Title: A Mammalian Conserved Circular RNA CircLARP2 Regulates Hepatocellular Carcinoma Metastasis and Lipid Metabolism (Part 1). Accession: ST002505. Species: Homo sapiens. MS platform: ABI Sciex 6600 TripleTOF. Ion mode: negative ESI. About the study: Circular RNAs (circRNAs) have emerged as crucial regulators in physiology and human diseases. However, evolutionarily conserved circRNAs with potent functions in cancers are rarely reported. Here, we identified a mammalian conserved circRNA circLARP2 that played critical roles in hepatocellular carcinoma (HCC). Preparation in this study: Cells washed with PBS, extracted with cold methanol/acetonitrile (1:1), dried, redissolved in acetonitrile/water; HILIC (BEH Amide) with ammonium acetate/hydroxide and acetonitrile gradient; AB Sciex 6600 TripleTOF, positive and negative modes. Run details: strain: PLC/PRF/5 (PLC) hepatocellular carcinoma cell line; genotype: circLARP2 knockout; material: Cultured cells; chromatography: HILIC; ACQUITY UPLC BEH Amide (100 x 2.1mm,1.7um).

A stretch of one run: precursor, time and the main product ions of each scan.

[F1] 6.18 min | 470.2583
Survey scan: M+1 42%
87.007	50
104.034	50
114.052	50
115.050	50
118.051	50
127.045	50
145.064	100
152.998	100
201.084	50
214.055	50
214.153	50
226.155	50
414.192	100
470.253	100

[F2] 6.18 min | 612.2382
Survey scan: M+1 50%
169.061	25
197.020	25
282.134	25
355.234	50
503.223	25
612.232	100

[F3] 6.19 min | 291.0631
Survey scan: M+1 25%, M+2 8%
44.977	3
62.991	36
74.022	13
78.958	100
96.968	5
100.038	8
104.039	42
128.037	5
129.036	5
152.997	10
164.042	20
168.043	29
170.996	3
242.073	3

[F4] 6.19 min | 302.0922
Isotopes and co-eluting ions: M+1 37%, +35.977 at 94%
44.996	50
57.036	100
59.012	50
62.990	50
71.014	50
74.024	100
78.957	100
85.028	50
100.035	50
104.037	100
113.020	100
131.043	100
148.063	100
161.044	100

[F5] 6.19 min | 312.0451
74.022	10
78.961	100
104.036	10
110.983	31
114.053	10
124.996	10
126.055	10
168.050	10
171.010	31
185.022	10

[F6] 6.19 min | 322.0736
59.012	14
75.010	4
78.963	20
99.011	3
129.021	2
152.993	19
154.057	2
168.047	87
171.009	6
177.036	2
195.049	15
242.078	100

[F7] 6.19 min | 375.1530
74.027	28
118.051	100
145.099	2
168.043	3
242.076	7

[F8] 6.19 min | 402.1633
74.028	20
78.957	6
101.022	13
109.036	3
118.054	100
127.050	16
128.038	3
145.020	20
145.061	52
145.101	6
155.046	3
168.047	6
192.982	9
242.082	9

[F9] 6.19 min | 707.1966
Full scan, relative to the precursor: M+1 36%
78.951	9
101.029	9
145.013	9
145.059	18
171.001	18
185.020	27
197.020	9
242.080	36
248.262	9
272.953	9
364.996	45
379.017	52
391.019	18
450.089	100

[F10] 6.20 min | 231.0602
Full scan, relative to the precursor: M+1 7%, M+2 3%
74.026	73
78.958	6
104.036	100

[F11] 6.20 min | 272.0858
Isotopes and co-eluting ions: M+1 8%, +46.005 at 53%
58.033	10
74.030	43
78.956	19
87.057	10
95.026	10
104.036	24
113.038	30
114.017	46
118.059	24
127.048	38
127.083	10
131.045	100
145.062	24
182.056	14

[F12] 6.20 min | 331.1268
41.998	3
72.990	3
74.026	100
78.961	35
96.970	3
104.031	3
113.038	3
131.043	9
145.066	6
145.099	3
152.998	12
168.043	15
171.003	15
242.080	21

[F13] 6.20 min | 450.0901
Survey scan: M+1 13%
78.960	19
107.018	9
110.986	14
152.995	94
168.039	9
171.010	14
185.024	79
192.984	5
197.016	5
211.003	5
242.073	100
243.078	14
256.096	5
272.949	5

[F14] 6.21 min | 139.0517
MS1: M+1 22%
65.014	100
111.060	100

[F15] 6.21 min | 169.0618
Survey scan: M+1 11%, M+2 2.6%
41.996	100
73.028	100

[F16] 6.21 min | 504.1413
125.071	33
139.048	7
151.049	30
157.059	7
168.043	10
169.061	55
171.008	7
183.043	90
195.037	64
201.048	13
213.053	28
229.032	13
242.078	100
247.031	80

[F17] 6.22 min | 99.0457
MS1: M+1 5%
59.014	100

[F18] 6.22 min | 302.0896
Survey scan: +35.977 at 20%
44.998	9
57.036	26
59.018	18
78.960	100
99.049	35
113.035	35
121.033	18
131.046	26
152.993	26
161.050	44
168.041	26
182.056	18
242.080	18
267.098	18

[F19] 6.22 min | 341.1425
59.015	75
85.028	25
89.027	50
95.016	25
101.027	25
113.037	25
114.023	25
131.046	50
145.098	75
154.059	25
154.071	25
185.058	25
187.095	25
187.117	100

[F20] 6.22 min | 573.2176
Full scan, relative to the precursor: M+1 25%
59.014	3
171.003	3
242.080	100
243.087	3
316.112	15
462.092	2

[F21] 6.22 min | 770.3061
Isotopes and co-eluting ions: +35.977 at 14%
170.990	12
171.005	48
185.020	100
242.076	36
360.996	12
364.990	24
365.001	24
365.017	12
379.014	24
428.116	48
442.103	12
442.126	77
450.092	36
707.328	12

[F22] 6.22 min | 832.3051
171.001	81
185.023	35
197.026	14
242.078	61
256.092	14
316.114	80
318.106	21
410.084	14
428.108	100
442.112	75
442.135	55
454.119	14
499.169	14
685.216	21

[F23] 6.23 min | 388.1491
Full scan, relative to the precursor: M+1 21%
74.026	11
87.060	7
95.024	5
104.037	7
113.035	27
114.025	10
131.045	100
134.046	3
172.103	5
184.115	7
384.194	3

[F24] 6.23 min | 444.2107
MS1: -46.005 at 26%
89.023	6
104.031	6
110.981	6
116.076	69
130.088	12
145.101	24
169.103	12
185.025	12
187.036	12
187.115	100
196.072	12
213.090	12
313.158	18
382.249	12

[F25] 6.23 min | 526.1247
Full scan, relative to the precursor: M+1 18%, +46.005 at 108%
128.032	5
145.096	10
160.006	5
171.008	14
181.043	10
183.041	10
187.105	42
187.116	14
195.051	10
225.032	24
227.065	10
242.071	10
269.019	100
270.029	14

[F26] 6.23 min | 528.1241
78.956	12
96.970	35
179.046	12
187.107	23
191.042	12
223.028	12
225.034	23
261.026	85
269.023	35
269.042	12
270.036	12
271.018	23
346.051	100
346.077	12

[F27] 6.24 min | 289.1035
78.959	64
82.034	4
84.048	7
128.037	100
135.037	3
148.063	4
152.986	3
152.997	5
168.043	21
169.094	3
177.064	3

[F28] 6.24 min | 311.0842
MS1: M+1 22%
114.016	4
128.037	100
131.043	4
166.040	4
171.003	4
175.045	4
193.056	9
207.041	4
235.065	9
261.047	4

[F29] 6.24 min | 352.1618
41.998	13
76.971	26
78.959	40
94.980	26
122.981	13
123.055	13
128.032	13
131.043	13
153.002	26
154.062	40
168.043	26
207.126	40
242.075	100
308.138	26

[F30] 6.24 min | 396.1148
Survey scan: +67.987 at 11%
59.012	25
131.040	25
152.995	50
154.064	25
168.052	50
171.001	25
242.089	100

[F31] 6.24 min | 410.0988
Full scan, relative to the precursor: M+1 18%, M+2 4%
78.961	4
152.998	100
242.086	2

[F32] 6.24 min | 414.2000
59.016	10
74.027	5
78.957	10
104.037	5
152.993	100
171.001	5
172.074	5
187.105	5
242.082	21
243.078	5
252.127	5
384.183	5

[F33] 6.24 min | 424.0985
83.012	10
152.998	31
159.025	10
166.993	57
167.013	10
168.039	10
179.052	10
242.078	100
258.861	10
264.054	10
264.066	10
332.874	10

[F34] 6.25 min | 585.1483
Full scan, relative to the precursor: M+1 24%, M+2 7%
110.039	12
124.050	35
134.054	23
174.085	12
210.998	12
318.038	12
318.061	23
328.059	12
346.061	23
400.216	35
408.952	12
412.224	12
460.082	23
585.145	100

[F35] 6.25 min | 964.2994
210.990	25
379.012	50
391.016	25
408.958	25
450.089	100
585.158	50
707.182	75
707.212	50
707.235	25
964.299	50

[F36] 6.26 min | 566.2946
87.011	2
128.033	4
145.062	6
167.086	1
180.067	1
241.125	4
242.080	2
297.194	2
309.106	10
420.227	6
522.291	2
548.258	2
548.277	2
566.289	100

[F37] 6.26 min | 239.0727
59.014	100
61.987	8
71.018	17
85.031	17
87.012	33
99.006	8
101.024	8
113.019	8
125.019	8
129.020	8
137.038	8
154.066	25
161.050	41
179.061	41

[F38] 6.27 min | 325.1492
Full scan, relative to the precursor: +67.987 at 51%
59.015	67
74.024	67
78.957	33
104.034	100
113.032	67
113.068	100
114.061	67
127.048	67
128.032	33
145.062	33
153.066	33
154.059	33
184.099	33
187.041	33

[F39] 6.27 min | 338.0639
74.022	50
75.012	100
78.957	50
104.033	50
110.074	50
145.067	100
152.993	50
154.057	50
168.041	100
211.001	50
242.075	50

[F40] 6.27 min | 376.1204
74.024	50
110.984	25
114.061	100
118.054	75
119.048	25
127.053	25
152.993	25
167.043	25
242.078	50
243.073	25
269.205	25
311.197	25

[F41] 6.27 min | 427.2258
59.012	40
78.958	100
98.059	20
100.002	20
111.055	20
114.055	20
134.044	40
135.051	20
145.052	20
164.040	20
171.007	100
172.115	60
242.075	40
253.126	40

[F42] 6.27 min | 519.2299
59.014	50
78.962	50
110.981	50
114.049	50
119.028	50
171.007	100
254.108	50
298.130	100
378.145	50
399.166	50
519.235	100

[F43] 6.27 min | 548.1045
71.011	25
101.017	25
104.034	50
110.038	25
113.019	50
119.035	25
131.030	25
149.048	25
161.041	50
242.082	100
269.023	25
283.034	75
304.035	25
548.096	100

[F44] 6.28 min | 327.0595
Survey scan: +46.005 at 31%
61.988	75
78.955	25
78.966	50
95.022	25
128.027	25
131.043	25
152.998	50
165.069	25
168.039	100
242.080	100
242.091	25
266.084	25

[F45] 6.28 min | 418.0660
59.016	69
78.960	27
89.025	27
100.040	55
100.047	27
101.024	27
119.039	27
152.997	75
168.039	27
179.056	27
197.095	100
242.076	69
344.153	55
374.166	27

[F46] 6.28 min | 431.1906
59.013	33
100.040	33
101.031	67
131.088	100
146.040	33
168.043	33
174.087	100
197.091	33
242.071	67
244.161	33
262.088	33
269.021	33
272.120	33
291.011	100

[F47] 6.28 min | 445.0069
61.991	100
89.023	33
104.036	67
113.023	33
115.028	33
128.040	33
131.074	33
152.990	33
153.002	100
179.042	33
188.100	33
191.043	33
223.020	33
269.028	100

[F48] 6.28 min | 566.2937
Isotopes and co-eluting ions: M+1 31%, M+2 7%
128.035	27
145.062	100
167.043	13
180.063	27
252.163	13
269.014	13
291.088	13
309.096	40
398.198	13
420.219	40
460.942	13
473.256	27
473.274	13
548.274	67

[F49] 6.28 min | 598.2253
131.034	14
145.062	14
149.036	7
154.062	100
161.046	7
269.005	7
291.095	7
309.108	7
341.170	7
420.213	7
434.156	14
478.203	21
554.212	21
566.279	28

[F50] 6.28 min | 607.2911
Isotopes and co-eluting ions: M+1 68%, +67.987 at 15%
113.022	33
154.062	100
161.048	33
269.019	33
351.022	67
427.056	33
434.167	33
554.206	33
566.282	67
567.269	33
577.225	33
577.272	100
577.296	100
598.325	33

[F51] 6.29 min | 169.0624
41.002	50
42.001	100
59.012	50
108.030	50
122.939	50

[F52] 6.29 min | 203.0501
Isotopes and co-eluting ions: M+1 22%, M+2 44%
58.027	25
61.990	50
74.028	100
139.093	25

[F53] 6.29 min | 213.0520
41.995	33
68.052	33
78.961	100
125.073	33
138.981	33
153.002	33

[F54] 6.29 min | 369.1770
113.071	7
114.056	3
151.056	2
153.064	3
171.078	2
179.050	2
187.045	10
189.055	3
205.055	16
210.087	3
281.165	9
325.146	3
351.098	2
367.106	100

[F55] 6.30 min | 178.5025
41.007	15
43.021	5
45.000	19
55.022	9
57.038	8
59.019	34
69.037	8
71.014	35
73.033	17
85.031	28
87.012	100
97.036	8
99.013	30
161.053	6

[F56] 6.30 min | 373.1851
173.102	2
187.043	13
205.052	13
329.157	3
367.108	100

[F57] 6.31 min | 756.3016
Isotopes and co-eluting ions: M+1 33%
59.010	1
89.019	1
148.047	2
157.059	1
174.022	4
314.123	4
378.139	2
501.261	2
531.256	2
531.279	7
531.305	4
535.202	21
536.220	3
756.303	100

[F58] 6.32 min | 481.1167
59.012	4
71.019	18
85.029	13
87.007	4
89.029	22
95.009	4
113.026	100
131.037	22
149.042	18
149.054	9
161.048	45
258.108	9
300.939	18
481.114	9

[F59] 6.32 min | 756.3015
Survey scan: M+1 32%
61.988	3
164.040	2
174.018	4
174.030	1
181.098	1
220.073	1
314.113	2
533.545	1
535.208	34
536.213	4
636.942	1
658.927	1
711.411	1
756.292	100

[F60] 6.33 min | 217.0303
59.013	100
61.993	25
78.956	25
99.006	12
156.978	25
157.122	12

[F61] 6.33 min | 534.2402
74.028	7
100.004	7
113.073	4
123.055	18
141.064	6
155.044	6
173.093	7
253.081	15
270.117	7
287.131	8
370.176	100
414.200	32
490.215	30
534.234	96

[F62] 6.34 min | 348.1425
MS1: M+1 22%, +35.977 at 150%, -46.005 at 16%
107.061	4
128.038	2
143.045	2
151.049	7
154.059	2
168.077	100
214.051	2
233.109	2

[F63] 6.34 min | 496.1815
59.016	4
101.025	4
154.062	100
161.044	4
179.059	9
183.075	4
229.095	6
242.075	4

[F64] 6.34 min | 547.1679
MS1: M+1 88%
154.059	5
367.103	100

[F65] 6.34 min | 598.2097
71.014	3
89.027	4
93.050	3
113.025	13
131.034	6
131.043	3
137.039	3
149.042	5
154.060	100
155.067	4
161.035	4
161.046	9
214.049	5
367.103	24

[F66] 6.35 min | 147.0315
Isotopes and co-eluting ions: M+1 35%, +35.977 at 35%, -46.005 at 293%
61.990	100

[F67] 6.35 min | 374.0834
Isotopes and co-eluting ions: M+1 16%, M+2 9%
59.015	2
64.955	4
71.012	2
78.962	21
89.023	4
96.971	2
107.016	4
113.025	2
152.995	100
171.012	11
194.043	4
282.028	4
314.064	4
374.085	20

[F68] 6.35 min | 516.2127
71.014	20
78.956	20
89.021	20
101.027	20
113.023	20
131.088	80
152.995	100
161.043	40
170.999	20
174.087	100
179.057	40
221.062	40
367.125	40
374.077	60

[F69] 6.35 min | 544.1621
131.085	12
174.085	17
214.043	6
269.021	6
367.100	100
486.256	6
514.281	6
526.249	6
544.163	6

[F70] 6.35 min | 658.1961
214.047	100

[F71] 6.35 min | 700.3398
115.002	4
132.031	4
179.057	4
182.018	4
214.049	100
331.077	4
355.183	4
367.114	9
584.285	9
584.326	24
585.308	36
586.308	13
656.053	9
656.351	13

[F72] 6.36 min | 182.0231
62.964	5
78.962	100
90.017	2
110.989	2
120.971	3
138.976	2
140.016	4

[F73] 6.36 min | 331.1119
78.960	100
137.038	2
140.014	28
152.993	12
154.064	29
171.012	7

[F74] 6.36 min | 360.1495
59.014	4
74.021	4
85.026	6
87.007	6
88.011	4
93.032	10
101.025	4
154.064	6
161.044	19
162.048	13
163.041	26
179.057	30
180.067	100
273.093	8

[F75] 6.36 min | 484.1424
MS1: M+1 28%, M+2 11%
78.960	2
140.016	5
152.998	6
179.059	2
187.042	9
189.055	2
205.053	9
214.053	100
269.021	2
367.103	73

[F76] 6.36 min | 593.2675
89.023	4
130.085	12
140.013	8
149.046	4
152.995	4
187.045	4
196.067	4
205.069	4
214.047	100
227.103	12
327.154	16
367.106	21
575.252	8
593.276	51

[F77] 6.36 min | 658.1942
153.002	2
214.049	100

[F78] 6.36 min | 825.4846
214.051	69
215.049	7
250.081	4
351.135	4
568.123	4
593.249	4
658.199	4
658.308	4
763.889	4
765.054	4
766.096	4
781.473	100
782.443	15
782.483	7

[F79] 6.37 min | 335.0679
78.961	51
116.072	64
128.034	20
129.103	41
129.114	20
137.035	20
140.013	20
152.995	20
154.059	97
155.042	20
155.063	100
171.003	41
172.008	20
243.023	31

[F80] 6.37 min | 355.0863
78.963	25
109.041	12
113.068	12
114.061	12
118.054	25
131.085	25
132.086	25
140.018	37
145.098	25
152.997	25
154.062	49
155.069	25
198.158	25
214.045	100

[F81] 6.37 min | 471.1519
127.055	5
131.042	5
132.083	5
140.010	9
145.096	5
152.993	5
170.091	5
214.049	100
273.121	5
352.153	5
441.185	5
441.203	14

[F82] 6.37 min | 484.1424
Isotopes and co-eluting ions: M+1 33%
78.962	2
140.013	3
152.997	2
214.049	100

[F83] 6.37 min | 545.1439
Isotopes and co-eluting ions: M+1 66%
87.010	21
119.035	4
140.011	4
214.047	100
223.035	4
225.035	4
247.040	4
269.021	4
308.084	4
324.028	4
324.051	8
331.088	8
366.105	4
368.114	8

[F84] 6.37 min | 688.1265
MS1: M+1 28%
214.049	96
451.083	100
688.122	9

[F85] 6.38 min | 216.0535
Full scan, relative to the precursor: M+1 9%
78.960	84
80.964	100
98.979	4
140.015	7
141.022	4
142.019	23
153.002	4
155.009	7

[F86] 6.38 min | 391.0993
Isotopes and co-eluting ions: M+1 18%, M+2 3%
78.961	16
80.965	9
93.047	3
109.041	3
136.048	4
137.033	4
140.010	30
152.995	7
154.066	68
214.047	100

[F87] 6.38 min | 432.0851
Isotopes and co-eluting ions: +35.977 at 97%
72.990	4
75.011	15
78.956	7
85.026	4
87.011	7
102.999	4
140.016	15
152.997	7
154.066	19
177.038	15
179.054	11
195.049	100
214.045	86
215.057	7

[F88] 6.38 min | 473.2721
140.010	9
152.993	3
201.134	4
214.049	100
429.240	2
443.262	6

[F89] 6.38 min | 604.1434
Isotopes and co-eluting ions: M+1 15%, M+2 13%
140.010	2
152.997	2
214.051	100
367.104	38
368.108	2

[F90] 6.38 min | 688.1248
214.049	75
451.086	100
452.083	2
688.115	9

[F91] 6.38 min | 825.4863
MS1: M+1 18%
140.013	3
214.049	90
215.060	3
367.109	3
451.074	100
452.089	3
473.260	4
473.287	3
688.100	7
781.454	19
782.448	3
